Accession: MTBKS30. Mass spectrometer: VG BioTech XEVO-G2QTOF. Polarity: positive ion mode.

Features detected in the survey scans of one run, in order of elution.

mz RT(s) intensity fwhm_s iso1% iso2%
310.056 119 2.1e2 4 - -
166.079 119 1.9e2 1 - -
151.042 119 1.7e2 3 - -
146.059 119 2.2e2 3 - -
156.970 119 1.7e2 2 - -
147.932 119 1.4e2 5 - -
200.127 119 1.4e2 4 - -
302.089 119 3.5e2 3 - -
291.083 119 1.7e2 3 - -
96.962 119 1.7e2 2 - -
204.984 120 2.5e2 3 - -
197.079 120 2.4e2 2 - -
130.007 120 1.9e2 1 - -
169.976 120 1.8e2 3 - -
237.076 120 1.7e2 2 - -
143.042 120 1.5e2 2 - -
189.122 120 1.3e2 3 - -
186.958 120 3.3e2 6 - -
197.085 120 2.3e2 3 - -
202.176 120 2.2e2 3 - -
188.093 120 2.2e2 2 - -
98.983 120 2.0e2 5 - -
138.092 120 1.8e2 3 - -
121.064 120 1.7e2 4 - -
169.049 120 1.5e2 5 - -
160.094 120 1.4e2 3 - -
151.039 120 3.3e2 4 - -
158.008 120 1.3e2 4 - -
138.999 120 1.3e2 3 - -
202.952 122 4.6e2 4 - -
476.121 122 3.4e2 3 - -
163.083 122 3.2e2 3 - -
259.068 122 1.3e2 3 - -
163.087 122 4.0e2 4 - -
166.085 122 2.6e2 7 - -
183.111 122 1.5e2 4 - -
371.145 123 3.6e2 4 28 -
114.056 123 2.9e2 5 - -
209.093 123 2.6e2 4 - -
215.973 123 1.7e2 2 - -
310.062 123 4.1e2 2 - -
476.126 123 3.9e2 5 - -
292.047 123 2.6e2 3 - -
353.132 123 2.0e2 2 - -
351.107 123 1.8e2 5 - -
163.057 123 1.6e2 3 - -
318.031 123 1.4e2 3 - -
112.017 123 1.3e2 8 - -
242.985 123 1.3e2 1 - -
318.041 123 4.0e2 4 - -
229.104 123 3.3e2 3 - -
371.140 123 3.1e2 3 - -
282.151 123 2.5e2 3 - -
110.021 123 2.3e2 5 - -
120.079 123 1.4e2 5 - -
147.026 123 1.4e2 3 - -
153.039 124 2.1e2 3 - -
111.008 124 2.1e2 3 - -
171.996 124 1.6e2 3 - -
258.094 124 1.2e2 2 - -
127.039 124 3.3e2 6 - -
432.224 124 2.8e2 2 - -
97.028 124 1.8e2 3 - -
287.103 124 1.6e2 1 - -
184.980 124 1.5e2 3 - -
233.982 125 2.9e2 4 - -
172.059 125 1.6e2 3 - -
111.019 125 2.3e2 3 - -
476.117 125 3.0e2 1 - -
606.254 125 2.3e2 4 - -
98.984 125 2.1e2 1 - -
85.028 125 1.5e2 4 - -
209.043 126 3.2e2 5 - -
606.230 126 2.0e2 2 - -
304.083 126 1.5e2 3 - -
202.954 126 3.8e2 4 - -
186.955 126 2.2e2 1 - -
251.137 126 3.1e2 3 - -
287.147 126 1.6e2 2 - -
153.055 126 1.5e2 2 - -
103.076 126 1.4e2 1 - -
310.065 126 2.7e2 2 - -
538.123 126 2.1e2 3 - -
171.991 126 2.0e2 4 - -
166.089 126 1.9e2 4 - -
121.026 126 1.9e2 2 - -
197.059 126 1.7e2 2 - -
113.059 126 1.5e2 1 - -
271.075 127 1.9e2 3 - -
98.986 127 1.5e2 3 - -
186.958 127 2.7e2 2 - -
197.063 127 1.7e2 2 - -
147.929 127 1.3e2 2 - -
89.506 128 1.6e2 2 - -
606.242 128 3.7e2 4 - -
130.008 128 2.8e2 2 - -
112.018 128 1.7e2 2 - -
113.961 128 1.4e2 4 - -
150.074 128 1.2e2 8 - -
140.068 128 1.2e2 2 - -
127.069 128 3.8e2 2 - -
171.995 128 2.2e2 5 - -
390.135 128 1.9e2 4 - -
131.071 128 1.4e2 3 - -
345.146 129 3.0e2 2 - -
356.102 129 3.0e2 5 - -
489.209 129 2.9e2 3 - -
311.134 129 2.3e2 3 - -
313.091 129 1.5e2 5 - -
468.058 129 1.4e2 1 - -
135.066 129 1.3e2 3 - -
606.223 129 1.3e2 4 - -
345.138 129 1.8e2 4 - -
225.083 129 1.6e2 3 - -
426.032 129 1.4e2 6 - -
798.147 129 1.3e2 5 - -
121.086 131 3.4e2 4 - -
139.039 131 3.1e2 4 - -
169.977 131 2.9e2 5 - -
197.044 131 2.0e2 7 - -
388.121 131 1.8e2 5 - -
141.054 131 1.7e2 6 - -
130.052 131 1.6e2 4 - -
171.991 132 2.6e2 5 - -
305.126 132 1.4e2 3 - -
186.958 133 3.5e2 3 - -
110.020 133 2.5e2 13 - -
113.965 133 1.9e2 6 - -
337.095 133 1.8e2 8 - -
157.012 133 1.6e2 2 - -
149.933 133 1.5e2 5 - -
247.130 134 3.5e2 3 - -
356.013 134 2.1e2 1 - -
341.072 134 1.8e2 2 - -
129.054 134 1.4e2 6 - -
159.964 134 1.3e2 4 - -
153.140 134 1.3e2 3 - -
428.207 134 2.2e2 2 - -
169.975 134 1.9e2 5 - -
258.137 134 2.0e2 3 - -
181.049 134 1.7e2 8 - -
327.109 134 1.7e2 2 - -
167.072 135 3.2e2 4 - -
157.054 135 2.0e2 2 - -
153.130 135 1.3e2 5 - -
138.055 135 3.9e2 3 - -
167.067 135 2.5e2 2 - -
467.040 135 2.2e2 3 - -
249.125 135 1.3e2 3 - -
373.115 136 3.9e2 3 - -
171.988 136 1.7e2 6 - -
127.039 136 1.6e2 2 - -
605.233 136 2.8e2 2 - -
186.952 136 2.2e2 3 - -
156.965 136 1.8e2 5 - -
398.182 136 1.6e2 5 - -
589.238 136 1.4e2 7 - -
103.055 137 1.6e2 2 - -
102.014 137 1.5e2 10 - -
138.091 137 4.2e2 5 - -
131.053 137 2.9e2 4 - -
220.122 137 1.6e2 2 - -
361.144 137 4.3e2 3 - -
245.059 137 2.0e2 5 - -
147.930 137 1.3e2 6 - -
181.073 138 1.7e2 4 - -
168.066 140 4.2e2 4 - -
143.039 140 1.9e2 3 - -
237.088 140 3.2e2 4 - -
89.508 140 1.6e2 3 - -
188.959 140 1.2e2 7 - -
158.006 140 3.4e2 4 - -
139.003 140 1.4e2 4 - -
365.194 141 2.6e2 5 - -
359.090 141 2.2e2 2 - -
358.088 141 1.9e2 2 - -
113.061 141 1.6e2 2 - -
112.075 141 1.4e2 2 - -
182.984 141 3.2e2 5 - -
188.035 141 2.6e2 2 - -
171.146 141 1.7e2 2 - -
168.061 141 1.2e2 2 - -
169.979 142 2.7e2 9 - -
199.991 142 1.9e2 1 - -
181.047 142 1.6e2 1 - -
96.960 142 1.3e2 10 - -
227.107 142 3.4e2 3 - -
483.208 142 3.0e2 3 - -
113.963 142 2.2e2 2 - -
619.238 142 1.5e2 1 - -
203.138 142 1.4e2 3 - -
483.202 142 4.0e2 2 - -
186.956 142 4.6e2 7 - -
195.125 142 1.4e2 2 - -
233.081 142 1.4e2 1 - -
157.011 142 1.4e2 3 - -
382.184 143 3.3e2 5 32 -
359.085 143 2.3e2 2 - -
184.984 143 1.9e2 6 - -
606.232 143 1.7e2 1 - -
438.194 143 1.4e2 1 - -
115.074 143 1.3e2 2 - -
112.077 143 1.3e2 2 - -
385.114 143 1.3e2 1 - -
484.207 143 1.3e2 2 - -
227.102 143 3.1e2 3 - -
112.017 143 1.4e2 9 - -
169.046 143 1.2e2 5 - -
171.993 143 3.0e2 8 - -
385.120 143 1.6e2 2 - -
137.060 143 1.6e2 8 - -
619.256 143 2.7e2 3 - -
155.035 144 2.4e2 1 - -
331.077 144 2.2e2 2 - -
411.064 144 2.1e2 1 - -
131.070 144 2.7e2 2 - -
169.051 144 2.3e2 1 - -
619.265 144 1.5e2 4 - -
193.074 145 3.4e2 3 - -
338.181 145 2.2e2 3 - -
411.075 145 1.4e2 4 - -
221.119 145 4.3e2 5 - -
182.987 145 3.6e2 6 - -
148.058 145 1.9e2 4 - -
175.054 145 1.4e2 4 - -
338.170 145 1.3e2 3 - -
249.122 145 3.1e2 4 - -
139.036 145 1.8e2 8 - -
147.044 145 1.7e2 6 - -
127.039 145 1.4e2 3 - -
137.022 145 1.3e2 2 - -
98.986 145 1.3e2 2 - -
371.099 146 3.8e2 7 - -
155.031 146 2.3e2 4 - -
139.039 146 2.0e2 4 - -
370.001 146 1.9e2 3 - -
175.062 146 1.7e2 4 - -
159.965 146 1.6e2 5 - -
156.965 146 1.6e2 5 - -
426.026 146 1.4e2 6 - -
219.054 146 1.3e2 7 - -
517.162 147 4.3e2 3 - -
171.997 147 2.1e2 5 - -
157.046 147 1.7e2 7 - -
163.039 147 4.3e2 5 - -
193.070 147 3.5e2 6 - -
709.202 147 3.0e2 5 - -
112.078 147 2.8e2 4 - -
154.991 147 1.9e2 10 - -
186.111 147 1.9e2 4 - -
129.055 147 1.7e2 7 - -
140.069 147 1.2e2 4 - -
102.013 147 1.2e2 8 - -
141.954 149 1.7e2 5 - -
113.966 149 1.6e2 6 - -
128.948 149 4.2e2 4 - -
129.018 149 2.5e2 7 - -
181.084 149 1.6e2 7 - -
153.124 149 1.5e2 6 - -
605.238 150 3.9e2 5 - -
517.156 150 2.5e2 1 - -
89.507 150 1.6e2 3 - -
516.232 150 1.6e2 6 - -
199.988 150 1.6e2 6 - -
218.119 150 1.5e2 4 - -
147.931 150 1.4e2 14 - -
139.002 150 1.3e2 5 - -
157.051 150 2.4e2 2 - -
111.986 150 1.4e2 5 - -
186.959 151 3.2e2 1 - -
169.978 151 3.0e2 17 - -
147.039 151 1.7e2 4 - -
202.953 151 3.2e2 4 - -
501.159 151 1.4e2 2 - -
219.048 152 2.0e2 3 - -
229.156 152 1.9e2 4 - -
169.975 152 3.5e2 4 - -
128.952 153 4.6e2 11 - -
130.007 153 3.2e2 4 - -
153.057 153 3.2e2 3 - -
171.993 153 3.0e2 2 - -
127.040 153 1.4e2 4 - -
792.285 153 1.4e2 5 - -
428.030 153 1.2e2 3 - -
343.221 154 2.1e2 2 - -
129.019 154 1.4e2 5 - -
954.357 154 1.9e2 6 - -
213.085 154 1.3e2 3 - -
199.990 155 2.1e2 5 - -
212.070 155 1.4e2 3 - -
319.133 155 1.3e2 2 - -
314.184 155 3.9e2 3 - -
154.965 155 1.8e2 5 - -
984.387 155 1.5e2 5 - -
182.986 155 3.6e2 1 - -
186.960 155 2.5e2 4 - -
499.151 155 1.3e2 4 - -
149.933 156 1.2e2 3 - -
168.066 156 4.1e2 3 - -
113.962 156 2.1e2 7 - -
159.962 156 1.3e2 7 - -
96.959 156 1.3e2 7 - -
213.072 156 1.2e2 4 - -
792.313 156 1.2e2 4 - -
984.363 156 3.3e2 4 - -
646.247 156 2.9e2 3 - -
141.956 156 2.8e2 4 - -
171.995 158 2.0e2 5 - -
89.505 158 1.6e2 5 - -
474.109 158 3.2e2 5 - -
115.076 158 2.1e2 7 - -
169.085 158 2.1e2 5 - -
308.089 158 1.8e2 4 - -
229.150 158 1.6e2 8 - -
186.955 159 4.4e2 4 - -
519.149 159 3.0e2 6 - -
193.070 159 2.3e2 5 - -
114.972 159 1.3e2 8 - -
239.151 159 2.1e2 3 - -
181.049 159 1.9e2 5 - -
646.267 159 1.3e2 5 - -
141.959 160 3.9e2 5 - -
735.651 160 4.5e2 5 - -
1415.376 160 2.3e2 3 - -
745.149 160 1.9e2 9 - -
500.119 160 1.8e2 5 - -
111.044 160 1.7e2 6 - -
224.122 160 1.3e2 5 - -
763.121 161 2.7e2 6 - -
1417.412 161 2.6e2 7 - -
183.065 161 2.3e2 4 - -
721.172 161 2.1e2 7 - -
725.218 161 2.0e2 7 - -
737.142 161 1.7e2 5 - -
533.124 161 1.2e2 9 - -
235.144 162 3.3e2 7 - -
112.016 162 2.0e2 7 - -
531.126 162 1.8e2 5 - -
151.037 162 1.4e2 7 - -
147.045 163 3.7e2 3 - -
763.096 163 1.6e2 6 - -
762.114 164 4.5e2 7 - -
154.995 164 1.3e2 8 - -
619.248 165 2.2e2 5 - -
748.136 165 1.3e2 8 - -
128.946 165 1.2e2 9 - -
727.205 166 4.6e2 7 - -
726.237 166 3.6e2 6 - -
803.104 166 1.5e2 5 - -
139.072 166 1.3e2 12 - -
804.141 167 2.9e2 5 - -
403.077 167 2.9e2 8 49 -
693.183 167 2.6e2 5 - -
806.111 167 2.1e2 5 - -
725.186 167 1.9e2 6 - -
518.125 167 1.6e2 3 - -
154.987 167 1.5e2 8 - -
728.222 167 1.4e2 11 - -
809.127 167 1.4e2 3 - -
96.960 167 1.3e2 8 - -
356.108 168 2.1e2 7 - -
760.094 168 1.5e2 3 - -
911.263 168 2.7e2 4 - -
658.146 168 2.4e2 7 - -
351.144 168 1.8e2 3 - -
803.167 168 1.4e2 10 - -
346.138 168 1.2e2 7 - -
674.147 169 1.6e2 7 - -
661.156 169 1.2e2 4 - -
144.081 169 1.2e2 6 - -
141.956 170 2.3e2 5 - -
202.950 170 2.1e2 11 - -
292.121 170 1.5e2 3 - -
112.019 170 1.3e2 7 - -
341.088 170 2.9e2 4 - -
295.066 170 2.8e2 5 - -
808.149 170 1.7e2 5 - -
313.072 170 1.5e2 8 - -
402.574 171 4.7e2 7 - -
337.098 171 3.5e2 6 - -
516.110 171 2.9e2 4 - -
341.079 171 2.8e2 8 - -
518.140 171 2.4e2 7 - -
337.083 171 2.4e2 7 - -
737.158 171 1.8e2 5 - -
1089.232 171 1.8e2 5 116 -
501.139 171 1.3e2 4 - -
761.122 171 1.3e2 7 - -
179.034 171 4.6e2 4 - -
345.130 171 4.1e2 10 - -
1415.369 171 3.5e2 5 86 -
727.223 171 3.0e2 9 - -
659.168 171 2.7e2 8 - -
745.139 171 2.3e2 6 - -
734.656 171 2.0e2 7 - -
738.161 171 1.9e2 4 - -
725.170 171 1.3e2 2 - -
689.154 171 1.2e2 8 - -
469.111 172 3.7e2 7 - -
1418.368 172 3.3e2 4 - -
